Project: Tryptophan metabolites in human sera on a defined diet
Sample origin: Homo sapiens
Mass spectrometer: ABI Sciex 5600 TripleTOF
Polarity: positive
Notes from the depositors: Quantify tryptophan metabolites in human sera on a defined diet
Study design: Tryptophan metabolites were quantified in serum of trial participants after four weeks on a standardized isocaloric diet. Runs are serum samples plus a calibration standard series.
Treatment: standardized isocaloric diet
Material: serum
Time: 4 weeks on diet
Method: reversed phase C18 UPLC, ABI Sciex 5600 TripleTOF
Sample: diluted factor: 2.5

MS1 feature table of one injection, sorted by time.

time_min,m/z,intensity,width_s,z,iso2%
13.30,295.272,3.3e2,18,-,-
13.30,272.252,3.2e2,14,-,-
13.30,149.073,3.2e2,23,-,-
13.30,349.226,2.7e2,37,-,-
13.30,419.292,1.9e2,14,-,-
13.30,151.125,1.9e2,53,-,-
13.30,341.226,1.7e2,14,-,-
13.30,201.185,1.2e2,25,-,-
13.34,243.237,5.5e2,25,-,-
13.34,125.107,3.3e2,14,-,-
13.34,307.224,2.6e2,60,-,-
13.34,418.297,1.8e2,14,-,-
13.38,470.426,5.8e2,9,-,-
13.38,392.358,4.7e2,11,-,-
13.38,340.323,4.4e2,16,-,-
13.38,255.259,4.3e2,16,-,-
13.38,495.893,3.9e2,11,-,-
13.38,261.175,3.0e2,53,-,-
13.38,448.405,2.9e2,21,-,-
13.38,451.430,2.8e2,16,-,-
13.38,466.368,2.7e2,25,-,-
13.38,285.237,2.6e2,32,-,-
13.38,311.256,2.5e2,21,-,-
13.38,263.189,2.4e2,16,-,-
13.38,462.880,2.4e2,9,-,-
13.38,196.190,1.5e2,39,-,-
13.38,350.340,1.3e2,21,-,-
13.38,363.260,1.2e2,28,-,-
13.38,113.142,1.1e2,18,-,-
13.42,498.371,7.2e2,18,2,-
13.42,443.345,6.9e2,9,2,-
13.42,451.859,6.4e2,14,-,-
13.42,109.110,5.5e2,11,-,-
13.42,212.187,3.7e2,23,-,-
13.42,142.136,3.5e2,34,-,-
13.42,417.332,3.2e2,23,-,-
13.42,104.115,1.5e2,37,-,-
13.42,123.110,1.3e2,37,-,-
13.46,421.329,8.7e2,7,-,-
13.46,429.844,6.2e2,9,-,-
